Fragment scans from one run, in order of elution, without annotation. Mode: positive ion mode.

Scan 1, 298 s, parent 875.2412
peak 221.129 11
peak 199.116 6
peak 177.104 48
peak 175.089 7
peak 168.099 10
peak 155.092 15
peak 146.087 24
peak 134.083 7
peak 133.080 100
peak 131.064 9
peak 124.075 36
peak 117.086 8
peak 113.054 5
peak 102.063 26
peak 89.056 49
peak 87.040 14
peak 80.051 8
peak 73.025 6

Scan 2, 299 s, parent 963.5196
peak 221.124 14
peak 199.112 7
peak 177.100 51
peak 175.085 9
peak 168.096 11
peak 155.089 14
peak 146.084 22
peak 134.080 7
peak 133.077 100
peak 131.061 10
peak 124.072 31
peak 117.083 10
peak 113.052 6
peak 102.061 23
peak 89.054 50
peak 87.038 15
peak 80.049 7
peak 73.023 5

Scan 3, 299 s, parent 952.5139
peak 221.124 13
peak 199.112 7
peak 177.100 52
peak 175.085 9
peak 168.096 10
peak 155.088 16
peak 146.084 24
peak 134.080 7
peak 133.077 100
peak 131.061 9
peak 124.072 32
peak 117.083 9
peak 113.052 5
peak 102.061 23
peak 89.054 47
peak 87.038 13
peak 80.049 7
peak 73.024 5

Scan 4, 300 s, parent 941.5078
peak 221.124 13
peak 199.112 7
peak 177.100 50
peak 175.085 9
peak 168.096 10
peak 155.089 15
peak 146.084 24
peak 134.080 7
peak 133.077 100
peak 131.061 9
peak 124.072 32
peak 117.083 8
peak 113.052 6
peak 102.060 23
peak 89.054 46
peak 87.038 14
peak 80.049 7
peak 73.023 5

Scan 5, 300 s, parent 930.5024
peak 221.124 13
peak 199.112 7
peak 177.100 49
peak 175.085 9
peak 168.096 11
peak 155.089 15
peak 146.084 23
peak 134.080 6
peak 133.077 100
peak 131.061 9
peak 124.072 32
peak 117.083 8
peak 113.052 5
peak 102.061 23
peak 89.054 46
peak 87.038 13
peak 80.049 7
peak 73.024 5

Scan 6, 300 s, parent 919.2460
peak 221.124 11
peak 199.112 6
peak 177.100 47
peak 175.085 7
peak 168.095 9
peak 155.089 15
peak 146.084 24
peak 134.080 6
peak 133.077 100
peak 131.061 9
peak 124.072 33
peak 117.083 8
peak 113.052 5
peak 102.061 25
peak 89.054 46
peak 87.038 13
peak 80.049 9
peak 73.024 5

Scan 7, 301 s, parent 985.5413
peak 221.126 14
peak 199.114 8
peak 190.109 5
peak 177.102 51
peak 175.087 9
peak 168.097 11
peak 155.090 14
peak 146.085 22
peak 134.082 7
peak 133.078 100
peak 131.063 9
peak 124.073 31
peak 117.084 10
peak 113.053 6
peak 102.062 22
peak 89.054 50
peak 87.039 16
peak 80.050 7

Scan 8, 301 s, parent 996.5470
peak 265.150 6
peak 221.126 15
peak 199.114 8
peak 177.102 52
peak 175.087 10
peak 168.097 11
peak 155.090 14
peak 146.085 23
peak 134.082 6
peak 133.078 100
peak 131.063 10
peak 124.073 30
peak 117.084 9
peak 113.053 6
peak 102.062 20
peak 89.055 46
peak 87.039 14
peak 80.050 6

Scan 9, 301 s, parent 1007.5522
peak 265.150 6
peak 221.126 16
peak 199.114 7
peak 177.102 51
peak 175.086 10
peak 168.097 11
peak 155.090 13
peak 146.085 22
peak 134.082 7
peak 133.078 100
peak 131.063 10
peak 124.073 28
peak 117.084 10
peak 113.053 6
peak 102.062 20
peak 89.055 43
peak 87.039 13
peak 80.050 6

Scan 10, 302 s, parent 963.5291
peak 221.126 14
peak 199.114 8
peak 177.102 53
peak 175.087 8
peak 168.097 10
peak 159.093 5
peak 155.090 16
peak 146.085 23
peak 134.081 6
peak 133.078 100
peak 131.063 9
peak 124.074 32
peak 117.084 9
peak 113.053 5
peak 102.062 23
peak 89.054 46
peak 87.039 15
peak 80.050 7

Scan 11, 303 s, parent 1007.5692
peak 265.154 5
peak 221.129 14
peak 199.117 7
peak 177.105 53
peak 175.089 9
peak 168.100 10
peak 155.092 11
peak 146.088 19
peak 134.084 7
peak 133.080 100
peak 131.065 11
peak 124.075 28
peak 117.086 10
peak 113.055 6
peak 102.063 20
peak 89.056 50
peak 87.041 16
peak 80.051 5

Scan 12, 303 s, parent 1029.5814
peak 221.129 15
peak 199.117 6
peak 190.112 5
peak 177.105 52
peak 175.089 10
peak 168.100 9
peak 155.093 12
peak 146.088 20
peak 144.071 5
peak 134.084 6
peak 133.080 100
peak 131.064 10
peak 124.075 26
peak 117.086 10
peak 113.055 6
peak 102.063 19
peak 89.056 47
peak 87.040 13

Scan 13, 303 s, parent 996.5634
peak 221.130 14
peak 199.117 9
peak 177.105 53
peak 175.089 10
peak 168.100 11
peak 155.092 14
peak 146.088 22
peak 134.084 6
peak 133.080 100
peak 131.065 9
peak 124.075 30
peak 117.086 9
peak 113.055 6
peak 102.063 20
peak 89.056 47
peak 87.041 14
peak 80.051 6
peak 73.025 5

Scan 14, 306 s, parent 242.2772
peak 242.278 89
peak 187.220 5
peak 186.216 37
peak 184.201 20
peak 143.158 9
peak 142.155 100
peak 130.155 9
peak 128.139 4
peak 100.109 22

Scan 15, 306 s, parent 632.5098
peak 221.132 8
peak 177.107 43
peak 175.091 4
peak 168.102 7
peak 155.095 10
peak 146.090 21
peak 144.073 6
peak 134.085 6
peak 133.082 100
peak 131.066 9
peak 124.077 44
peak 117.088 6
peak 111.070 4
peak 102.065 42
peak 89.057 69
peak 87.042 29
peak 80.052 21
peak 73.026 23

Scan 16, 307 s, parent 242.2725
peak 242.273 80
peak 187.216 4
peak 186.213 36
peak 184.197 18
peak 143.155 9
peak 142.152 100
peak 130.153 9
peak 128.137 4
peak 100.107 25

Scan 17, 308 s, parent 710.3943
peak 221.127 9
peak 177.104 43
peak 175.088 6
peak 168.099 7
peak 166.082 8
peak 155.091 11
peak 146.087 24
peak 144.070 8
peak 134.083 7
peak 133.079 100
peak 131.063 8
peak 124.074 44
peak 117.085 7
peak 102.063 36
peak 89.055 63
peak 87.040 18
peak 80.051 15
peak 73.025 15

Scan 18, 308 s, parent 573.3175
peak 448.117 6
peak 221.128 7
peak 177.104 41
peak 155.092 9
peak 146.087 19
peak 144.070 6
peak 134.083 6
peak 133.079 100
peak 131.063 6
peak 124.074 38
peak 115.070 6
peak 111.067 6
peak 102.063 44
peak 101.055 6
peak 89.055 80
peak 87.040 20
peak 80.050 24
peak 73.025 31

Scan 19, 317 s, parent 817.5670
peak 374.270 23
peak 373.267 73
peak 357.263 5
peak 356.260 40
peak 355.257 100
peak 337.246 7
peak 245.149 4

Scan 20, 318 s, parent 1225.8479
peak 819.573 4
peak 818.570 16
peak 817.566 30
peak 800.560 4
peak 799.556 8
peak 391.277 7
peak 375.273 4
peak 374.270 26
peak 373.267 100
peak 356.260 14
peak 355.257 56

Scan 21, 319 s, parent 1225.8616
peak 819.583 4
peak 818.580 13
peak 817.576 23
peak 800.569 4
peak 799.565 7
peak 391.281 7
peak 375.278 4
peak 374.275 26
peak 373.271 100
peak 356.264 14
peak 355.261 57

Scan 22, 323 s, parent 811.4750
peak 441.368 32
peak 424.362 13
peak 423.358 45
peak 373.270 13
peak 355.259 27
peak 203.177 10
peak 177.111 24
peak 177.037 17
peak 175.058 100
peak 159.026 21
peak 157.048 24
peak 149.058 11
peak 141.017 38
peak 133.084 40
peak 129.089 12
peak 127.037 19
peak 89.059 18
peak 85.027 12

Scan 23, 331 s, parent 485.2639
peak 483.279 12
peak 426.187 10
peak 413.297 6
peak 195.099 4
peak 181.085 5
peak 163.112 7
peak 162.111 100
peak 153.052 4
peak 147.117 4
peak 145.098 4
peak 137.055 4
peak 133.086 4
peak 124.081 4
peak 123.079 4
peak 123.040 4
peak 111.078 4
peak 107.085 4
peak 89.059 4

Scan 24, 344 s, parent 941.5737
peak 553.304 11
peak 552.305 28
peak 551.301 100
peak 471.344 12
peak 453.336 5
peak 177.112 3
peak 133.084 7
peak 123.079 4
peak 89.058 6

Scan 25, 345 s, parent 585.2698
peak 585.272 8
peak 582.331 6
peak 552.322 6
peak 346.148 14
peak 345.143 61
peak 254.138 33
peak 253.133 100
peak 241.134 6
peak 239.117 6
peak 238.109 10
peak 214.062 5
peak 196.052 6
peak 177.111 9
peak 165.091 5
peak 133.085 17
peak 124.080 8
peak 102.067 8
peak 89.059 12

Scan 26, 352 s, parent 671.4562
peak 669.374 7
peak 371.207 7
peak 353.197 7
peak 189.112 7
peak 177.111 13
peak 166.090 7
peak 146.093 7
peak 144.077 8
peak 133.086 32
peak 132.073 11
peak 131.070 100
peak 124.080 7
peak 123.042 9
peak 117.091 8
peak 103.075 14
peak 102.067 8
peak 89.060 19
peak 80.055 7

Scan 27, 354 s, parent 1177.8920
peak 376.295 3
peak 375.292 12
peak 359.288 3
peak 358.285 28
peak 357.281 100
peak 339.271 4

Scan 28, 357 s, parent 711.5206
peak 359.285 6
peak 358.281 30
peak 357.279 100
peak 319.228 13
peak 280.234 6
peak 195.140 7
peak 177.111 9
peak 175.147 6
peak 175.060 12
peak 166.089 8
peak 161.132 6
peak 157.048 7
peak 146.093 5
peak 144.076 5
peak 133.086 18
peak 124.081 11
peak 123.081 8
peak 89.060 12

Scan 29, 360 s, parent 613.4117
peak 600.199 15
peak 472.168 7
peak 454.158 98
peak 436.117 8
peak 421.348 12
peak 414.127 6
peak 412.112 6
peak 292.090 100
peak 279.083 17
peak 278.073 14
peak 201.166 6
peak 177.112 7
peak 165.090 6
peak 163.076 35
peak 145.065 10
peak 133.087 11
peak 124.080 6
peak 89.060 6

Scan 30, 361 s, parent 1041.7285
peak 632.423 4
peak 631.420 7
peak 613.411 4
peak 458.371 3
peak 457.371 7
peak 441.374 5
peak 439.359 17
peak 423.362 4
peak 421.350 6
peak 357.278 4
peak 203.178 3
peak 176.062 9
peak 175.061 100
peak 157.050 21
peak 155.070 4
peak 127.039 3
peak 115.038 6
peak 109.065 4

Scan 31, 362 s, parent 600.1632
peak 600.162 11
peak 456.120 10
peak 455.125 10
peak 454.123 33
peak 413.134 6
peak 412.131 32
peak 411.136 30
peak 410.133 100
peak 392.122 7
peak 337.107 5
peak 296.067 10
peak 295.073 5
peak 294.070 28
peak 278.074 13
peak 268.072 7
peak 267.078 5
peak 266.074 21
peak 143.050 7

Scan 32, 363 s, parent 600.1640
peak 600.165 9
peak 456.122 12
peak 455.126 8
peak 454.123 34
peak 422.170 7
peak 413.132 9
peak 412.131 32
peak 411.136 31
peak 410.133 100
peak 392.124 11
peak 337.106 6
peak 296.067 8
peak 295.073 7
peak 294.070 33
peak 278.074 13
peak 266.074 21
peak 143.050 8
peak 89.060 9

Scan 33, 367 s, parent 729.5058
peak 727.423 5
peak 299.143 7
peak 255.123 7
peak 237.115 9
peak 221.119 9
peak 209.080 9
peak 197.079 5
peak 177.115 10
peak 137.059 8
peak 133.087 17
peak 132.073 12
peak 131.071 100
peak 123.080 8
peak 123.043 8
peak 117.092 7
peak 103.076 22
peak 102.067 6
peak 89.060 14

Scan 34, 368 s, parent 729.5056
peak 369.192 5
peak 299.142 5
peak 237.114 4
peak 197.081 4
peak 193.084 5
peak 189.114 8
peak 177.116 6
peak 175.133 5
peak 166.091 5
peak 133.089 9
peak 132.074 8
peak 131.071 100
peak 124.082 4
peak 123.043 6
peak 117.091 12
peak 113.061 5
peak 103.076 16
peak 89.060 5

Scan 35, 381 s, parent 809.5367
peak 809.539 100
peak 738.523 2
peak 737.510 5
peak 295.158 1
peak 237.114 2
peak 223.099 2
peak 209.084 2
peak 197.082 2
peak 181.086 2
peak 179.112 1
peak 166.095 1
peak 163.075 1
peak 137.060 2
peak 133.088 3
peak 131.072 1
peak 123.081 1
peak 123.043 2
peak 89.060 1

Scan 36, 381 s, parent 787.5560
peak 427.199 7
peak 369.192 8
peak 267.127 8
peak 237.113 8
peak 209.082 12
peak 197.083 8
peak 189.116 10
peak 181.086 9
peak 175.135 7
peak 137.060 9
peak 133.089 9
peak 132.075 12
peak 131.072 100
peak 125.063 7
peak 123.081 7
peak 123.044 13
peak 117.092 17
peak 103.076 11

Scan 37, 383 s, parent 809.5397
peak 809.539 100
peak 738.523 2
peak 737.514 3
peak 423.215 1
peak 379.179 1
peak 235.131 1
peak 227.204 1
peak 209.082 1
peak 179.107 1
peak 177.117 1
peak 155.071 1
peak 153.093 1
peak 139.078 1
peak 137.061 1
peak 133.087 1
peak 131.072 1
peak 123.045 1
peak 89.063 1

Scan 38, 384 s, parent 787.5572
peak 483.270 4
peak 385.185 3
peak 369.198 4
peak 237.116 7
peak 227.205 9
peak 211.098 4
peak 209.081 6
peak 195.103 5
peak 189.116 8
peak 175.136 4
peak 133.088 9
peak 132.076 7
peak 131.072 100
peak 123.043 6
peak 117.093 10
peak 103.077 13
peak 97.066 5
peak 89.061 5

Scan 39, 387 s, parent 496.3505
peak 496.350 13
peak 478.336 3
peak 313.281 5
peak 237.114 3
peak 185.079 7
peak 184.077 100
peak 179.071 4
peak 165.094 13
peak 161.137 5
peak 159.122 3
peak 139.079 3
peak 125.003 5
peak 123.083 5
peak 123.043 5
peak 121.103 3
peak 104.109 27
peak 86.098 8

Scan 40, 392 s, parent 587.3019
peak 465.231 6
peak 464.230 21
peak 303.176 6
peak 302.163 4
peak 301.160 19
peak 300.149 16
peak 299.145 100
peak 297.130 5
peak 180.106 27

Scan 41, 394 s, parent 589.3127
peak 466.243 4
peak 465.230 6
peak 464.226 17
peak 303.176 12
peak 302.166 5
peak 301.160 24
peak 300.149 21
peak 299.145 100
peak 297.130 6
peak 181.108 5
peak 180.105 43
peak 124.079 3

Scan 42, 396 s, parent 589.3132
peak 467.246 5
peak 466.243 19
peak 303.174 6
peak 302.164 19
peak 301.161 100
peak 299.145 14
peak 180.105 24

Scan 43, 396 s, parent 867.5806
peak 867.583 100
peak 865.527 1
peak 864.518 1
peak 796.562 1
peak 795.556 2
peak 439.240 1
peak 325.168 1
peak 309.283 1
peak 267.122 1
peak 249.114 1
peak 237.118 1
peak 211.098 1
peak 209.082 1
peak 197.083 1
peak 169.089 1
peak 131.072 2
peak 123.082 1
peak 123.043 2

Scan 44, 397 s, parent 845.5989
peak 385.189 5
peak 267.124 5
peak 255.128 5
peak 209.081 6
peak 197.084 6
peak 195.103 5
peak 189.115 9
peak 179.073 5
peak 175.137 8
peak 137.061 6
peak 133.088 7
peak 132.077 8
peak 131.073 100
peak 123.084 6
peak 123.043 5
peak 117.094 13
peak 115.078 4
peak 103.076 11

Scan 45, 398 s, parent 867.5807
peak 867.582 100
peak 864.504 1
peak 795.558 3
peak 441.223 1
peak 311.151 1
peak 301.163 1
peak 271.121 1
peak 267.124 1
peak 255.127 1
peak 237.115 2
peak 197.082 1
peak 137.098 1
peak 137.062 1
peak 133.087 2
peak 131.073 2
peak 123.082 1
peak 123.044 2
peak 113.062 1

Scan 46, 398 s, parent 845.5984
peak 842.497 5
peak 842.241 6
peak 501.368 6
peak 251.132 6
peak 237.116 6
peak 223.095 5
peak 209.084 6
peak 197.082 6
peak 195.103 5
peak 189.114 10
peak 181.086 8
peak 175.136 15
peak 137.062 6
peak 132.075 6
peak 131.073 100
peak 123.044 10
peak 117.093 11
peak 103.076 13

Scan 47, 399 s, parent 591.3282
peak 467.245 5
peak 466.243 17
peak 303.174 11
peak 302.164 19
peak 301.161 100
peak 299.145 8
peak 181.109 4
peak 180.105 31

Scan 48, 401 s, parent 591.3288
peak 467.246 5
peak 466.243 15
peak 303.175 11
peak 302.164 20
peak 301.161 100
peak 299.146 7
peak 181.108 3
peak 180.105 29

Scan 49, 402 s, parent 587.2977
peak 467.245 4
peak 466.242 22
peak 303.175 9
peak 302.164 12
peak 301.161 100
peak 299.145 13
peak 180.105 27

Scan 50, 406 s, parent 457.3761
peak 457.377 100
peak 455.287 31
peak 439.366 13
peak 303.237 21
peak 203.182 10
peak 197.080 11
peak 189.167 21
peak 179.111 11
peak 165.094 32
peak 159.096 17
peak 149.133 13
peak 135.119 11
peak 133.102 12
peak 123.085 10
peak 121.103 15
peak 109.103 15
peak 107.087 21
peak 97.066 13

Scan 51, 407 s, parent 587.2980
peak 465.231 7
peak 464.227 23
peak 303.176 6
peak 301.160 18
peak 300.149 18
peak 299.145 100
peak 297.129 7
peak 181.109 3
peak 180.105 31

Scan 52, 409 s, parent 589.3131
peak 465.231 6
peak 464.227 18
peak 303.176 14
peak 301.158 5
peak 300.148 19
peak 299.145 100
peak 297.130 6
peak 181.109 5
peak 180.105 40

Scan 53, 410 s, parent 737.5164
peak 737.517 100
peak 735.399 2
peak 471.352 3
peak 295.159 1
peak 267.124 2
peak 255.237 2
peak 211.098 2
peak 209.083 2
peak 188.106 1
peak 181.089 2
peak 177.116 2
peak 166.092 2
peak 137.059 2
peak 133.089 4
peak 131.071 1
peak 123.082 2
peak 123.044 3
peak 89.062 3

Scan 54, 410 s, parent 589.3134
peak 465.230 6
peak 464.227 18
peak 303.176 14
peak 301.156 3
peak 300.148 19
peak 299.145 100
peak 297.129 6
peak 181.108 5
peak 180.105 42

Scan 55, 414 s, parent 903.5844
peak 903.582 100
peak 471.227 2
peak 281.252 2
peak 267.129 2
peak 237.118 2
peak 209.082 2
peak 197.081 3
peak 181.088 2
peak 177.115 3
peak 175.135 2
peak 155.106 2
peak 137.060 2
peak 133.087 3
peak 131.073 11
peak 123.085 2
peak 123.044 2
peak 117.093 2
peak 103.076 2

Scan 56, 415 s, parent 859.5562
peak 859.554 100
peak 856.443 1
peak 781.549 1
peak 295.156 1
peak 283.116 1
peak 281.140 1
peak 253.146 1
peak 237.113 2
peak 209.083 2
peak 195.102 1
peak 181.086 1
peak 179.072 1
peak 177.115 1
peak 137.061 2
peak 133.088 2
peak 123.044 2
peak 97.066 1
peak 89.060 1

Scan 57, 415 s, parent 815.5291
peak 815.528 100
peak 813.491 1
peak 737.520 2
peak 369.196 1
peak 255.124 1
peak 253.111 1
peak 251.130 1
peak 211.097 2
peak 209.082 1
peak 197.081 2
peak 195.102 1
peak 181.088 2
peak 177.116 1
peak 137.059 2
peak 133.088 2
peak 123.044 2
peak 99.046 1
peak 89.060 1

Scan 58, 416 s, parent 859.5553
peak 859.555 100
peak 857.469 1
peak 857.429 1
peak 781.544 2
peak 513.274 1
peak 389.232 1
peak 357.162 1
peak 295.164 1
peak 267.128 1
peak 251.131 1
peak 239.133 1
peak 209.082 2
peak 195.103 2
peak 181.085 1
peak 179.109 1
peak 137.060 2
peak 133.087 2
peak 123.045 2

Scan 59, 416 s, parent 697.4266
peak 697.426 100
peak 695.488 3
peak 694.487 9
peak 693.488 1
peak 639.419 2
peak 397.191 1
peak 381.195 1
peak 281.255 1
peak 223.100 1
peak 211.097 1
peak 209.082 1
peak 181.087 1
peak 177.116 1
peak 137.061 1
peak 133.087 2
peak 123.082 1
peak 123.044 2
peak 89.062 1

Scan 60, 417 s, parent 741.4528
peak 741.454 100
peak 739.518 1
peak 739.447 1
peak 738.991 2
peak 738.512 4
peak 737.517 1
peak 683.448 1
peak 237.120 1
peak 221.118 1
peak 197.082 1
peak 177.116 2
peak 165.092 1
peak 144.079 1
peak 137.059 1
peak 133.087 2
peak 123.081 1
peak 123.043 2
peak 89.061 1

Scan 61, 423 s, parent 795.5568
peak 795.557 100
peak 323.150 1
peak 307.269 1
peak 255.125 1
peak 251.132 1
peak 209.082 1
peak 197.083 1
peak 181.086 1
peak 177.115 1
peak 166.091 1
peak 144.078 1
peak 137.062 1
peak 133.089 3
peak 131.072 1
peak 123.081 1
peak 123.042 1
peak 97.066 1
peak 89.061 1

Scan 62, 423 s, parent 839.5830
peak 839.584 100
peak 837.484 1
peak 836.504 1
peak 369.195 1
peak 349.171 1
peak 255.122 1
peak 223.096 1
peak 209.081 1
peak 197.082 1
peak 181.084 1
peak 177.115 1
peak 165.093 1
peak 137.059 1
peak 133.088 2
peak 131.074 1
peak 123.082 1
peak 123.043 1
peak 89.061 1

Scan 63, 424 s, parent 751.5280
peak 751.528 100
peak 749.433 1
peak 748.444 1
peak 307.270 1
peak 237.112 1
peak 223.097 1
peak 209.080 1
peak 197.082 1
peak 195.100 1
peak 193.087 1
peak 177.114 1
peak 144.078 1
peak 133.088 2
peak 131.072 1
peak 124.083 1
peak 123.081 1
peak 123.044 1
peak 89.061 1

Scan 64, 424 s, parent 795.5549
peak 795.554 100
peak 793.443 1
peak 307.269 1
peak 295.156 1
peak 255.124 1
peak 223.097 1
peak 209.078 1
peak 197.080 1
peak 195.104 1
peak 181.087 1
peak 177.115 1
peak 139.077 1
peak 137.059 1
peak 133.087 1
peak 131.072 1
peak 123.081 1
peak 123.043 1
peak 89.061 1

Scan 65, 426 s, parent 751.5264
peak 751.526 100
peak 177.115 1
peak 133.088 1
peak 131.071 1
peak 123.043 1
peak 89.061 1

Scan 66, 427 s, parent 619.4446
peak 619.445 100
peak 558.021 2
peak 541.018 1
peak 540.012 7
peak 477.996 2
peak 475.999 1
peak 455.990 1
peak 415.977 1
peak 413.984 1
peak 393.975 1
peak 331.959 1
peak 133.086 1
peak 123.044 1
peak 89.061 1

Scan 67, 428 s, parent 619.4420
peak 619.443 100
peak 558.020 2
peak 541.011 1
peak 540.010 6
peak 477.994 2
peak 475.996 1
peak 455.990 1
peak 415.976 1
peak 413.979 1
peak 393.973 1
peak 331.955 1
peak 177.112 1
peak 133.086 1
peak 89.060 1

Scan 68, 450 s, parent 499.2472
peak 497.268 40
peak 309.165 45
peak 295.148 48
peak 267.119 44
peak 255.121 77
peak 251.123 69
peak 237.106 80
peak 197.076 67
peak 195.097 68
peak 181.084 77
peak 179.105 40
peak 179.067 52
peak 139.075 40
peak 137.094 44
peak 137.057 45
peak 123.080 100
peak 123.041 74
peak 97.063 55

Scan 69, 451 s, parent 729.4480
peak 729.445 100
peak 693.938 7
peak 693.434 8
peak 335.290 14
peak 311.142 7
peak 255.120 9
peak 238.074 17
peak 209.075 9
peak 197.076 8
peak 179.067 8
peak 177.111 15
peak 137.055 12
peak 133.085 20
peak 131.069 24
peak 123.079 11
peak 123.040 10
peak 117.090 8
peak 89.058 13

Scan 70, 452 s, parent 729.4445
peak 729.443 100
peak 727.824 14
peak 727.376 13
peak 693.930 20
peak 335.296 17
peak 255.115 13
peak 238.072 20
peak 209.076 14
peak 197.079 13
peak 195.095 14
peak 188.103 13
peak 181.082 15
peak 177.110 19
peak 137.057 14
peak 133.084 27
peak 131.069 21
peak 123.041 22
peak 89.059 22

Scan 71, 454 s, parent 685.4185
peak 685.417 100
peak 649.406 22
peak 337.158 15
peak 335.288 12
peak 323.143 12
peak 255.117 13
peak 237.109 14
peak 209.077 21
peak 197.077 13
peak 195.097 29
peak 181.082 19
peak 177.111 15
peak 155.101 12
peak 133.085 36
peak 131.068 30
peak 123.040 39
peak 102.066 17
peak 89.060 13

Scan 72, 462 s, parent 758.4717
peak 758.464 100
peak 722.950 6
peak 722.459 7
peak 329.150 5
peak 311.292 24
peak 237.108 8
peak 209.077 10
peak 197.076 6
peak 177.110 5
peak 166.088 5
peak 144.075 6
peak 137.055 8
peak 133.085 10
peak 131.069 17
peak 123.079 5
peak 123.041 11
peak 117.089 7
peak 89.058 7

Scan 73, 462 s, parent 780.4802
peak 780.477 100
peak 777.438 9
peak 744.965 9
peak 744.467 12
peak 311.293 31
peak 255.116 9
peak 237.108 12
peak 209.075 7
peak 197.076 10
peak 181.082 9
peak 177.111 10
peak 166.088 10
peak 137.057 9
peak 133.085 11
peak 131.068 23
peak 123.078 12
peak 123.040 9
peak 89.058 10

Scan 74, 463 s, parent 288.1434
peak 191.037 12
peak 189.057 55
peak 188.042 13
peak 187.041 69
peak 176.042 16
peak 175.041 97
peak 174.063 18
peak 173.062 100
peak 173.026 32
peak 171.047 28
peak 161.026 14
peak 151.023 13
peak 149.044 18
peak 147.065 27
peak 131.033 24
peak 113.023 18
peak 99.007 16
peak 73.046 12

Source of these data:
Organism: Homo sapiens
Acquired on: maXis
Material: feces (swab extract)
Extract: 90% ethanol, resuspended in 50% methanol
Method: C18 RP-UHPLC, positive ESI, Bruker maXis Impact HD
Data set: feeding study
Tags: human, fecal, swab wash test
